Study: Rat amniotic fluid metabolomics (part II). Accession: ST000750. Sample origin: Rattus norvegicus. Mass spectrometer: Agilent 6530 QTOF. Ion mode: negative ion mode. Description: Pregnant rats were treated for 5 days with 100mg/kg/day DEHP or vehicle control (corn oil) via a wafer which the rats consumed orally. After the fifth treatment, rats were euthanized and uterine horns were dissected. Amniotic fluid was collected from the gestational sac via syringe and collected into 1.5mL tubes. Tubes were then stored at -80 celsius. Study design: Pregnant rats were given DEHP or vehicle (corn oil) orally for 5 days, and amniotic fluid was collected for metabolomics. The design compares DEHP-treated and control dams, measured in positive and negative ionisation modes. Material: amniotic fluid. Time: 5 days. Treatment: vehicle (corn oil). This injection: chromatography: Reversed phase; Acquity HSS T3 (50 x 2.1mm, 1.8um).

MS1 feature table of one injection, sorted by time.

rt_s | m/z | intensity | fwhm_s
1392 | 549.196 | 3.8e3 | 5
1392 | 470.198 | 2.8e3 | 4
1392 | 471.187 | 2.7e3 | 5
1392 | 422.225 | 2.3e3 | 6
1392 | 393.269 | 2.3e3 | 4
1392 | 517.147 | 1.9e3 | 4
1392 | 507.114 | 1.6e3 | 3
1392 | 447.192 | 1.2e3 | 6
1392 | 435.196 | 1.2e3 | 4
1392 | 539.165 | 1.1e3 | 3
1392 | 545.178 | 1.0e3 | 5
1392 | 591.184 | 9.7e2 | 4
1392 | 617.191 | 2.3e3 | 7
1392 | 481.327 | 2.0e3 | 20
1393 | 603.221 | 2.8e3 | 3
1393 | 253.135 | 2.2e3 | 4
1393 | 207.925 | 1.2e3 | 7
1394 | 297.125 | 4.4e3 | 4
1394 | 615.200 | 3.3e3 | 4
1394 | 605.237 | 3.2e3 | 4
1394 | 599.286 | 1.4e3 | 3
1394 | 327.135 | 1.4e3 | 4
1394 | 667.215 | 1.2e3 | 4
1394 | 666.254 | 1.2e3 | 3
1394 | 579.221 | 9.9e2 | 3
1394 | 381.256 | 1.7e3 | 7
1394 | 389.173 | 1.1e3 | 4
1394 | 657.254 | 1.0e3 | 3
1395 | 101.024 | 2.6e3 | 52
1395 | 395.273 | 2.0e3 | 4
1395 | 427.281 | 1.4e3 | 3
1395 | 507.226 | 1.2e3 | 3
1395 | 532.249 | 1.1e3 | 3
1395 | 173.957 | 1.9e3 | 22
1396 | 311.294 | 5.6e3 | 3
1397 | 135.900 | 1.3e3 | 7
1397 | 624.428 | 9.9e2 | 3
1397 | 165.896 | 1.4e3 | 12
1397 | 184.900 | 1.1e3 | 8
1397 | 379.155 | 1.0e3 | 19
